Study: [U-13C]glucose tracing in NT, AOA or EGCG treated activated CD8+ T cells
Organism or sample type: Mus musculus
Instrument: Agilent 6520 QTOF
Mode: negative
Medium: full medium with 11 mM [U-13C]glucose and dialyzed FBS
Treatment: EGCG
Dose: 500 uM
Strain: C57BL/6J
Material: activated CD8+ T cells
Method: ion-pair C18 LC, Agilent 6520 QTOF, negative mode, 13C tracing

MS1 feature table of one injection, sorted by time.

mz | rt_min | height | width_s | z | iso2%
317.004 | 1.68 | 1.7e3 | 9 | - | -
267.000 | 1.68 | 1.7e3 | 8 | - | -
251.007 | 1.68 | 1.7e3 | 3 | - | -
485.005 | 1.68 | 1.3e3 | 3 | - | -
489.011 | 1.68 | 1.2e3 | 6 | - | -
447.016 | 1.68 | 1.2e3 | 4 | - | -
523.008 | 1.68 | 1.2e3 | 13 | - | -
517.010 | 1.68 | 1.2e3 | 15 | - | -
168.998 | 1.68 | 1.2e3 | 3 | - | -
569.012 | 1.68 | 1.1e3 | 3 | - | -
230.991 | 1.68 | 4.0e3 | 2 | - | -
355.009 | 1.68 | 3.5e3 | 14 | - | -
242.991 | 1.68 | 3.4e3 | 2 | - | -
192.993 | 1.68 | 3.0e3 | 4 | - | -
289.004 | 1.68 | 3.0e3 | 9 | - | -
321.006 | 1.68 | 3.0e3 | 15 | 1 | -
337.007 | 1.68 | 2.8e3 | 10 | - | -
303.003 | 1.68 | 2.7e3 | 6 | - | -
369.005 | 1.68 | 2.4e3 | 11 | 1 | -
353.004 | 1.68 | 2.4e3 | 13 | - | -
207.003 | 1.68 | 2.3e3 | 4 | - | -
236.997 | 1.68 | 2.3e3 | 3 | - | -
383.008 | 1.68 | 2.2e3 | 10 | - | -
194.993 | 1.68 | 2.0e3 | 2 | - | -
271.007 | 1.68 | 1.9e3 | 15 | - | -
333.009 | 1.68 | 1.9e3 | 6 | - | -
285.001 | 1.68 | 1.8e3 | 10 | - | -
453.007 | 1.68 | 1.8e3 | 14 | - | -
204.998 | 1.68 | 1.8e3 | 2 | - | -
239.004 | 1.68 | 1.7e3 | 3 | - | -
211.001 | 1.68 | 1.5e3 | 9 | - | -
279.000 | 1.68 | 1.5e3 | 2 | - | -
397.011 | 1.68 | 1.5e3 | 7 | - | -
151.025 | 1.68 | 1.4e3 | 1 | - | -
429.012 | 1.68 | 1.4e3 | 3 | - | -
487.016 | 1.68 | 1.3e3 | 2 | - | -
499.015 | 1.68 | 1.1e3 | 4 | - | -
256.999 | 1.69 | 2.9e3 | 9 | - | -
319.002 | 1.69 | 2.7e3 | 6 | - | -
212.998 | 1.69 | 2.0e3 | 5 | - | -
293.000 | 1.69 | 1.8e3 | 3 | - | -
425.006 | 1.69 | 1.5e3 | 5 | - | -
186.998 | 1.69 | 1.4e3 | 1 | - | -
473.284 | 1.69 | 1.1e3 | 2 | - | -
256.996 | 1.69 | 3.1e3 | 8 | - | -
185.082 | 1.69 | 2.2e3 | 2 | - | -
216.994 | 1.69 | 1.5e3 | 1 | - | -
167.069 | 1.69 | 1.3e3 | 2 | - | -
90.018 | 1.69 | 3.3e3 | 4 | - | -
197.036 | 1.69 | 3.0e3 | 2 | - | -
270.036 | 1.69 | 2.1e3 | 1 | - | -
237.000 | 1.69 | 1.9e3 | 4 | - | -
174.999 | 1.70 | 1.5e3 | 3 | - | -
173.012 | 1.70 | 1.1e3 | 2 | - | -
214.990 | 1.70 | 3.4e3 | 2 | - | -
223.014 | 1.70 | 2.0e3 | 7 | - | -
189.001 | 1.70 | 1.7e3 | 3 | - | -
221.004 | 1.70 | 1.3e3 | 2 | - | -
347.008 | 1.70 | 1.3e3 | 2 | - | -
87.008 | 1.70 | 1.2e3 | 3 | - | -
191.010 | 1.71 | 3.3e3 | 3 | - | -
313.004 | 1.71 | 1.4e3 | 4 | - | -
155.000 | 1.71 | 1.2e3 | 5 | - | -
157.049 | 1.71 | 3.8e3 | 3 | 1 | -
133.006 | 1.71 | 2.7e3 | 2 | - | -
283.006 | 1.71 | 1.5e3 | 3 | - | -
186.988 | 1.71 | 3.2e3 | 2 | - | -
195.810 | 1.71 | 2.9e3 | 6 | - | -
349.008 | 1.71 | 1.4e3 | 3 | - | -
159.008 | 1.72 | 4.0e3 | 4 | - | -
303.002 | 1.72 | 1.7e3 | 1 | - | -
127.075 | 1.72 | 1.5e3 | 2 | - | -
203.019 | 1.73 | 1.7e3 | 2 | - | -
252.999 | 1.73 | 1.6e3 | 2 | - | -
267.003 | 1.73 | 1.4e3 | 3 | - | -
493.006 | 1.73 | 1.4e3 | 4 | - | -
315.250 | 1.73 | 1.3e3 | 1 | - | -
329.002 | 1.73 | 1.3e3 | 1 | - | -
268.997 | 1.73 | 2.6e3 | 5 | - | -
182.006 | 1.73 | 1.1e3 | 3 | - | -
179.033 | 1.73 | 2.9e3 | 2 | - | -
199.803 | 1.73 | 1.8e3 | 6 | - | -
495.008 | 1.73 | 1.3e3 | 3 | - | -
239.002 | 1.73 | 1.2e3 | 1 | - | -
142.993 | 1.74 | 2.4e3 | 3 | - | -
223.011 | 1.74 | 1.7e3 | 3 | - | -
327.004 | 1.74 | 1.5e3 | 2 | - | -
162.838 | 1.74 | 2.7e3 | 5 | - | -
344.997 | 1.74 | 1.7e3 | 3 | - | -
427.010 | 1.74 | 1.6e3 | 1 | - | -
160.841 | 1.75 | 2.6e3 | 5 | - | -
337.011 | 1.75 | 1.7e3 | 1 | - | -
255.012 | 1.75 | 1.6e3 | 3 | - | -
236.996 | 1.75 | 1.5e3 | 2 | - | -
435.009 | 1.75 | 1.6e3 | 5 | - | -
347.005 | 1.75 | 1.4e3 | 4 | - | -
479.012 | 1.75 | 1.2e3 | 3 | - | -
335.007 | 1.75 | 1.6e3 | 3 | - | -
328.997 | 1.75 | 1.5e3 | 1 | - | -
197.807 | 1.76 | 3.8e3 | 6 | - | -
153.065 | 1.76 | 1.6e3 | 2 | - | -
467.009 | 1.76 | 1.4e3 | 6 | - | -
477.013 | 1.76 | 1.2e3 | 3 | - | -
159.101 | 1.76 | 1.2e3 | 3 | - | -
489.004 | 1.76 | 1.1e3 | 2 | - | -
100.934 | 1.76 | 2.0e3 | 7 | - | -
530.988 | 1.76 | 1.7e3 | 1 | - | -
580.980 | 1.76 | 1.6e3 | 3 | - | -
315.009 | 1.77 | 2.3e3 | 6 | 1 | -
509.009 | 1.77 | 1.2e3 | 2 | - | -
409.000 | 1.77 | 1.7e3 | 4 | - | -
179.031 | 1.78 | 2.1e3 | 4 | - | -
145.086 | 1.78 | 3.7e3 | 1 | - | -
355.008 | 1.78 | 2.7e3 | 5 | - | -
353.009 | 1.78 | 2.6e3 | 6 | - | -
242.989 | 1.78 | 1.6e3 | 1 | - | -
121.029 | 1.79 | 2.0e3 | 1 | - | -
186.991 | 1.79 | 1.4e3 | 2 | - | -
154.015 | 1.79 | 1.2e3 | 1 | - | -
129.051 | 1.79 | 1.6e3 | 2 | - | -
129.018 | 1.80 | 3.8e3 | 1 | - | -
106.004 | 1.80 | 2.3e3 | 1 | - | -
122.000 | 1.80 | 1.1e3 | 3 | - | -
268.993 | 1.80 | 3.8e3 | 1 | - | -
387.005 | 1.80 | 4.0e3 | 2 | - | -
252.998 | 1.81 | 4.5e3 | 2 | - | -
421.006 | 1.81 | 4.5e3 | 2 | - | -
343.001 | 1.81 | 4.4e3 | 2 | - | -
469.010 | 1.81 | 4.4e3 | 2 | - | -
282.997 | 1.81 | 4.4e3 | 2 | - | -
509.021 | 1.81 | 4.4e3 | 1 | - | -
497.008 | 1.81 | 4.4e3 | 2 | - | -
501.010 | 1.81 | 4.3e3 | 1 | - | -
371.003 | 1.81 | 4.3e3 | 2 | - | -
407.004 | 1.81 | 4.3e3 | 2 | - | -
533.012 | 1.81 | 4.3e3 | 1 | - | -
487.012 | 1.81 | 4.3e3 | 1 | - | -
453.003 | 1.81 | 4.2e3 | 2 | - | -
425.008 | 1.81 | 4.2e3 | 1 | - | -
393.006 | 1.81 | 4.1e3 | 2 | - | -
519.016 | 1.81 | 3.9e3 | 2 | - | -
439.011 | 1.81 | 3.8e3 | 2 | - | -
471.009 | 1.81 | 3.8e3 | 2 | - | -
521.013 | 1.81 | 3.4e3 | 2 | - | -
159.063 | 1.81 | 3.1e3 | 2 | - | -
659.021 | 1.81 | 3.0e3 | 2 | - | -
175.002 | 1.81 | 2.3e3 | 1 | - | -
721.020 | 1.81 | 1.6e3 | 2 | - | -
146.989 | 1.81 | 1.4e3 | 2 | - | -
549.011 | 1.81 | 4.4e3 | 2 | 1 | 86
437.007 | 1.81 | 4.4e3 | 2 | - | -
557.019 | 1.81 | 4.4e3 | 2 | - | -
573.022 | 1.81 | 4.3e3 | 1 | - | -
139.002 | 1.81 | 4.3e3 | 1 | - | -
599.012 | 1.81 | 4.2e3 | 1 | - | -
539.015 | 1.81 | 4.2e3 | 2 | - | -
611.015 | 1.81 | 4.2e3 | 1 | - | -
593.015 | 1.81 | 4.2e3 | 1 | - | -
571.016 | 1.81 | 4.2e3 | 1 | - | -
659.027 | 1.81 | 4.1e3 | 2 | - | -
605.021 | 1.81 | 4.1e3 | 1 | - | -
673.024 | 1.81 | 4.1e3 | 1 | - | -
455.012 | 1.81 | 4.1e3 | 2 | - | -
555.021 | 1.81 | 4.0e3 | 1 | - | -
519.011 | 1.81 | 4.0e3 | 3 | - | -
517.009 | 1.81 | 4.0e3 | 2 | - | -
579.012 | 1.81 | 4.0e3 | 1 | - | -
677.021 | 1.81 | 3.9e3 | 1 | - | -
575.015 | 1.81 | 3.9e3 | 2 | - | -
553.015 | 1.81 | 3.8e3 | 1 | - | -
525.016 | 1.81 | 3.8e3 | 1 | - | -
589.020 | 1.81 | 3.8e3 | 1 | - | -
603.018 | 1.81 | 3.8e3 | 1 | - | -
453.007 | 1.81 | 3.8e3 | 2 | - | -
569.019 | 1.81 | 3.8e3 | 2 | - | -
621.021 | 1.81 | 3.7e3 | 1 | - | -
503.010 | 1.81 | 3.7e3 | 2 | - | -
641.022 | 1.81 | 3.7e3 | 2 | 1 | 87
485.006 | 1.81 | 3.7e3 | 2 | - | -
489.011 | 1.81 | 3.7e3 | 2 | - | -
663.015 | 1.81 | 3.7e3 | 1 | - | -
597.016 | 1.81 | 3.6e3 | 1 | - | -
625.017 | 1.81 | 3.6e3 | 1 | - | -
601.018 | 1.81 | 3.6e3 | 1 | - | -
695.009 | 1.81 | 3.6e3 | 1 | - | -
587.021 | 1.81 | 3.5e3 | 1 | - | -
655.025 | 1.81 | 3.5e3 | 1 | - | -
537.014 | 1.81 | 3.5e3 | 2 | - | -
535.014 | 1.81 | 3.5e3 | 2 | - | -
637.023 | 1.81 | 3.4e3 | 1 | - | -
669.025 | 1.81 | 3.3e3 | 1 | - | -
583.017 | 1.81 | 3.2e3 | 2 | - | -
687.024 | 1.81 | 3.2e3 | 1 | - | -
567.013 | 1.81 | 3.2e3 | 1 | - | -
619.023 | 1.81 | 3.2e3 | 1 | - | -
675.015 | 1.81 | 3.1e3 | 1 | - | -
653.023 | 1.81 | 3.1e3 | 1 | - | -
171.064 | 1.81 | 3.1e3 | 1 | - | -
615.016 | 1.81 | 3.1e3 | 1 | - | -
617.017 | 1.81 | 3.0e3 | 2 | - | -
635.018 | 1.81 | 2.9e3 | 1 | - | -
651.024 | 1.81 | 2.8e3 | 1 | - | -
142.993 | 1.81 | 2.8e3 | 1 | - | -
657.019 | 1.81 | 2.8e3 | 1 | - | -
661.020 | 1.81 | 2.8e3 | 2 | - | -
633.020 | 1.81 | 2.7e3 | 1 | - | -
649.016 | 1.81 | 2.7e3 | 2 | - | -
199.000 | 1.81 | 2.6e3 | 1 | - | -
689.020 | 1.81 | 2.6e3 | 1 | - | -
647.021 | 1.81 | 2.5e3 | 2 | - | -
92.034 | 1.81 | 2.4e3 | 1 | - | -
707.020 | 1.81 | 2.4e3 | 1 | - | -
679.018 | 1.81 | 2.4e3 | 1 | - | -
725.017 | 1.81 | 2.3e3 | 1 | - | -
685.024 | 1.81 | 2.3e3 | 1 | - | -
697.021 | 1.81 | 2.3e3 | 1 | - | -
665.020 | 1.81 | 2.3e3 | 2 | - | -
699.023 | 1.81 | 2.1e3 | 1 | - | -
693.016 | 1.81 | 2.1e3 | 1 | - | -
743.020 | 1.81 | 1.8e3 | 1 | - | -
731.014 | 1.81 | 1.8e3 | 2 | - | -
140.990 | 1.81 | 1.7e3 | 1 | - | -
711.025 | 1.81 | 1.7e3 | 2 | - | -
715.022 | 1.81 | 1.7e3 | 1 | - | -
771.014 | 1.81 | 1.6e3 | 2 | - | -
787.031 | 1.81 | 1.6e3 | 1 | - | -
482.014 | 1.81 | 1.5e3 | 1 | - | -
596.025 | 1.81 | 1.5e3 | 1 | - | -
582.015 | 1.81 | 1.2e3 | 2 | - | -
154.998 | 1.81 | 1.2e3 | 2 | - | -
459.294 | 1.82 | 4.3e3 | 1 | - | -
185.008 | 1.82 | 4.3e3 | 1 | - | -
439.278 | 1.82 | 4.2e3 | 1 | - | -
623.021 | 1.82 | 4.0e3 | 1 | - | -
493.364 | 1.82 | 3.8e3 | 1 | - | -
183.065 | 1.82 | 3.7e3 | 1 | - | -
489.276 | 1.82 | 3.4e3 | 1 | - | -
709.025 | 1.82 | 3.3e3 | 1 | - | -
671.019 | 1.82 | 3.0e3 | 1 | - | -
727.021 | 1.82 | 3.0e3 | 1 | - | -
741.022 | 1.82 | 3.0e3 | 1 | - | -
585.013 | 1.82 | 2.8e3 | 2 | - | -
723.020 | 1.82 | 2.8e3 | 1 | - | -
701.023 | 1.82 | 2.7e3 | 1 | - | -
703.022 | 1.82 | 2.7e3 | 2 | - | -
705.025 | 1.82 | 2.6e3 | 2 | - | -
639.018 | 1.82 | 2.6e3 | 2 | - | -
739.022 | 1.82 | 2.6e3 | 2 | - | -
755.022 | 1.82 | 2.6e3 | 1 | - | -
713.015 | 1.82 | 2.4e3 | 1 | - | -
73.028 | 1.82 | 2.4e3 | 1 | - | -
759.029 | 1.82 | 2.3e3 | 1 | - | -
667.020 | 1.82 | 2.3e3 | 1 | - | -
737.027 | 1.82 | 2.3e3 | 1 | - | -
719.024 | 1.82 | 2.2e3 | 1 | - | -
791.018 | 1.82 | 2.2e3 | 1 | - | -
116.007 | 1.82 | 2.1e3 | 1 | - | -
683.025 | 1.82 | 2.1e3 | 2 | - | -
763.017 | 1.82 | 2.1e3 | 1 | - | -
773.016 | 1.82 | 2.1e3 | 1 | - | -
717.027 | 1.82 | 2.1e3 | 2 | - | -
769.024 | 1.82 | 2.0e3 | 1 | - | -
733.026 | 1.82 | 2.0e3 | 1 | - | -
777.021 | 1.82 | 1.9e3 | 1 | - | -
711.016 | 1.82 | 1.9e3 | 2 | - | -
751.024 | 1.82 | 1.9e3 | 2 | - | -
735.024 | 1.82 | 1.9e3 | 1 | - | -
477.337 | 1.82 | 1.9e3 | 1 | - | -
729.024 | 1.82 | 1.8e3 | 1 | - | -
71.013 | 1.82 | 1.8e3 | 1 | - | -
785.024 | 1.82 | 1.6e3 | 1 | - | -
819.021 | 1.82 | 1.6e3 | 1 | - | -
789.022 | 1.82 | 1.5e3 | 1 | - | -
775.020 | 1.82 | 1.5e3 | 1 | - | -
809.025 | 1.82 | 1.4e3 | 1 | - | -
749.029 | 1.82 | 1.4e3 | 2 | - | -
803.023 | 1.82 | 1.3e3 | 1 | - | -
761.022 | 1.82 | 1.3e3 | 1 | - | -
209.091 | 1.82 | 2.7e3 | 1 | - | -
653.016 | 1.82 | 2.1e3 | 2 | - | -
132.056 | 1.82 | 1.9e3 | 1 | - | -
467.312 | 1.82 | 1.9e3 | 1 | - | -
130.049 | 1.82 | 1.7e3 | 2 | - | -
90.019 | 1.82 | 1.2e3 | 1 | - | -
134.964 | 1.82 | 3.0e3 | 1 | - | -
275.168 | 1.82 | 2.5e3 | 1 | - | -
226.003 | 1.82 | 1.9e3 | 1 | - | -
59.014 | 1.83 | 3.3e3 | 1 | - | -
85.029 | 1.83 | 3.1e3 | 1 | - | -
153.001 | 1.83 | 2.7e3 | 1 | - | -
285.126 | 1.84 | 3.0e3 | 3 | 1 | -
126.903 | 1.87 | 2.8e3 | 2 | - | -
296.984 | 1.87 | 2.5e3 | 3 | - | -
216.984 | 1.88 | 2.4e3 | 1 | - | -
71.013 | 1.88 | 4.2e3 | 1 | - | -
788.947 | 1.88 | 2.1e3 | 2 | 1 | -
838.943 | 1.88 | 2.1e3 | 2 | - | -
888.939 | 1.88 | 1.4e3 | 1 | - | -
373.012 | 1.88 | 1.2e3 | 2 | - | -
396.978 | 1.88 | 3.3e3 | 1 | - | -
421.973 | 1.88 | 2.5e3 | 1 | - | -
202.997 | 1.88 | 2.1e3 | 1 | - | -
738.955 | 1.88 | 1.4e3 | 1 | - | -
424.988 | 1.88 | 1.4e3 | 1 | - | -
374.993 | 1.88 | 1.3e3 | 2 | - | -
399.979 | 1.88 | 1.3e3 | 2 | - | -
230.995 | 1.88 | 1.2e3 | 2 | - | -
371.058 | 1.89 | 4.3e3 | 2 | 1 | -
730.962 | 1.89 | 1.7e3 | 2 | - | -
371.976 | 1.89 | 1.6e3 | 2 | - | -
185.026 | 1.89 | 1.5e3 | 2 | - | -
207.011 | 1.89 | 2.7e3 | 2 | - | -
193.089 | 1.90 | 2.1e3 | 2 | - | -
124.991 | 1.90 | 2.7e3 | 2 | - | -
241.008 | 1.91 | 1.3e3 | 2 | - | -
309.001 | 1.91 | 1.2e3 | 3 | - | -
189.036 | 1.92 | 1.3e3 | 2 | - | -
103.038 | 1.92 | 2.1e3 | 8 | - | -
161.045 | 1.93 | 2.3e3 | 14 | - | -
171.011 | 1.94 | 2.2e3 | 2 | - | -
341.001 | 1.94 | 1.3e3 | 5 | - | -
254.080 | 1.95 | 1.9e3 | 7 | - | -
273.011 | 1.95 | 1.2e3 | 3 | - | -
351.004 | 1.95 | 1.2e3 | 3 | - | -
337.010 | 1.95 | 1.3e3 | 2 | - | -
145.006 | 1.96 | 3.4e3 | 7 | - | -
219.106 | 1.96 | 2.8e3 | 7 | - | -
182.990 | 1.96 | 2.7e3 | 7 | - | -
226.993 | 1.96 | 1.8e3 | 3 | - | -
264.994 | 1.96 | 1.3e3 | 2 | - | -
369.009 | 1.96 | 1.1e3 | 3 | - | -
332.096 | 1.97 | 1.4e3 | 6 | - | -
246.998 | 1.97 | 1.3e3 | 5 | - | -
273.015 | 1.97 | 1.2e3 | 7 | - | -
415.013 | 1.97 | 1.2e3 | 10 | - | -
357.008 | 1.97 | 1.2e3 | 4 | - | -
471.011 | 1.97 | 1.2e3 | 5 | - | -
447.013 | 1.97 | 1.1e3 | 4 | - | -
119.035 | 1.98 | 3.2e3 | 8 | - | -
307.002 | 1.98 | 1.4e3 | 10 | - | -
421.012 | 1.98 | 1.2e3 | 6 | - | -
303.006 | 1.98 | 1.1e3 | 7 | - | -
329.000 | 1.98 | 1.1e3 | 6 | - | -
296.988 | 1.98 | 2.7e3 | 7 | - | -
423.007 | 1.98 | 1.2e3 | 12 | - | -
351.001 | 1.98 | 1.2e3 | 2 | - | -
327.003 | 1.98 | 1.2e3 | 3 | - | -
321.007 | 1.98 | 1.2e3 | 2 | - | -
281.099 | 1.99 | 3.1e3 | 3 | - | -
341.006 | 1.99 | 1.7e3 | 3 | - | -
291.007 | 1.99 | 1.6e3 | 9 | - | -
180.993 | 1.99 | 1.4e3 | 3 | - | -
419.012 | 1.99 | 1.3e3 | 19 | - | -
379.000 | 1.99 | 1.2e3 | 9 | - | -
385.005 | 1.99 | 1.1e3 | 10 | - | -
209.005 | 1.99 | 1.9e3 | 9 | - | -
273.014 | 1.99 | 1.5e3 | 3 | - | -
357.004 | 1.99 | 1.4e3 | 4 | - | -
380.999 | 1.99 | 1.3e3 | 2 | - | -
301.003 | 1.99 | 1.3e3 | 7 | - | -
264.994 | 1.99 | 1.3e3 | 1 | - | -
457.009 | 1.99 | 1.1e3 | 12 | - | -
405.010 | 1.99 | 1.5e3 | 7 | - | -
194.995 | 1.99 | 1.4e3 | 8 | - | -
391.003 | 1.99 | 1.4e3 | 6 | - | -
361.002 | 1.99 | 1.4e3 | 11 | - | -
337.013 | 1.99 | 1.4e3 | 8 | - | -
339.006 | 1.99 | 1.3e3 | 3 | - | -
387.015 | 1.99 | 1.3e3 | 3 | - | -
451.015 | 1.99 | 1.3e3 | 9 | - | -
251.003 | 1.99 | 1.2e3 | 7 | - | -
335.006 | 1.99 | 1.2e3 | 14 | - | -
345.004 | 1.99 | 1.1e3 | 2 | - | -
241.006 | 2.00 | 2.1e3 | 5 | - | -
323.007 | 2.00 | 1.7e3 | 10 | - | -
268.999 | 2.00 | 1.5e3 | 6 | - | -
319.006 | 2.00 | 1.4e3 | 3 | - | -
359.004 | 2.00 | 1.3e3 | 4 | - | -
395.000 | 2.00 | 1.2e3 | 4 | - | -
177.001 | 2.00 | 2.0e3 | 2 | - | -
276.996 | 2.00 | 1.6e3 | 8 | - | -
487.009 | 2.00 | 1.2e3 | 1 | - | -
278.995 | 2.00 | 1.2e3 | 2 | - | -
133.049 | 2.00 | 1.2e3 | 5 | - | -
289.005 | 2.01 | 1.3e3 | 10 | - | -
435.010 | 2.01 | 1.3e3 | 10 | - | -
355.012 | 2.01 | 1.6e3 | 9 | - | -
308.999 | 2.01 | 1.6e3 | 5 | - | -
373.007 | 2.01 | 1.5e3 | 5 | - | -
285.001 | 2.01 | 1.5e3 | 6 | - | -
305.011 | 2.01 | 1.4e3 | 8 | - | -
321.004 | 2.01 | 1.3e3 | 2 | - | -
281.002 | 2.01 | 1.2e3 | 8 | - | -
367.004 | 2.01 | 1.2e3 | 7 | - | -
393.004 | 2.01 | 1.2e3 | 6 | - | -
383.012 | 2.01 | 1.2e3 | 5 | - | -
377.002 | 2.01 | 1.1e3 | 9 | - | -
469.013 | 2.01 | 1.1e3 | 14 | 1 | -
226.992 | 2.02 | 2.6e3 | 4 | - | -
371.005 | 2.02 | 1.1e3 | 6 | - | -
